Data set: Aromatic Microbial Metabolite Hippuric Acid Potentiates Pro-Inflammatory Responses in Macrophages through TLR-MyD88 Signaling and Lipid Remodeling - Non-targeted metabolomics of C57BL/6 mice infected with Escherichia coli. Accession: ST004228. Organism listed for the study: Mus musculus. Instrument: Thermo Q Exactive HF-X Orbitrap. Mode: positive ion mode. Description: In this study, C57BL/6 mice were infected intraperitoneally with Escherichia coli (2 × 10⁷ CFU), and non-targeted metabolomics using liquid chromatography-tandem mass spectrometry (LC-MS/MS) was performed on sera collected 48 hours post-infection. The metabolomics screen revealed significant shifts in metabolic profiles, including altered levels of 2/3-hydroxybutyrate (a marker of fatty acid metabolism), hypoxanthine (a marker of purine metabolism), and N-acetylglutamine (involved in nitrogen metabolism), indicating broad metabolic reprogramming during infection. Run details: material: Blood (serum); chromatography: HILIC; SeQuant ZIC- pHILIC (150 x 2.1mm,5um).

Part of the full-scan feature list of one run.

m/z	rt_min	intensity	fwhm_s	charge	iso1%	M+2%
123.056	11.17	1.3e5	32	-	-	-
217.998	11.18	5.3e6	53	1	4	-
280.994	11.18	2.8e6	49	-	-	-
158.961	11.18	2.0e6	71	-	-	-
199.988	11.18	1.1e6	58	-	-	-
369.962	11.18	7.3e5	96	-	-	-
354.940	11.18	7.1e5	52	-	-	-
726.833	11.18	2.4e5	36	-	-	-
464.144	11.18	1.4e5	89	-	-	-
164.982	11.18	1.4e5	31	-	-	-
244.118	11.18	1.3e5	9	-	-	-
217.107	11.20	4.6e6	8	-	-	-
528.900	11.20	4.0e6	151	-	-	-
195.002	11.20	6.8e5	40	-	-	-
127.076	11.20	4.1e5	9	-	-	-
273.918	11.20	3.3e5	26	-	-	-
88.233	11.20	2.9e5	133	-	-	-
97.992	11.20	2.6e5	16	-	-	-
194.982	11.20	2.2e5	29	-	-	-
316.940	11.20	2.1e5	30	-	-	-
110.105	11.20	1.3e5	31	-	-	-
225.185	11.20	1.2e5	18	-	-	-
91.054	11.22	2.1e6	161	-	-	-
95.997	11.22	2.8e5	19	-	-	-
194.995	11.22	2.3e5	40	-	-	-
253.180	11.22	2.0e5	254	-	-	-
191.180	11.22	1.9e5	30	-	-	-
274.916	11.22	1.5e5	12	-	-	-
141.051	11.22	1.5e5	24	-	-	-
353.939	11.24	7.0e5	92	-	-	-
176.953	11.24	3.1e5	7	-	-	-
281.995	11.24	3.1e5	37	-	-	-
66.116	11.24	2.7e5	4	-	-	-
212.070	11.24	2.1e5	20	-	-	-
58.065	11.24	2.1e5	10	-	-	-
414.863	11.24	1.8e5	13	-	-	-
143.071	11.24	1.3e5	17	-	-	-
377.948	11.24	1.2e5	19	-	-	-
306.181	11.24	1.2e5	9	-	-	-
193.994	11.26	5.4e5	18	-	-	-
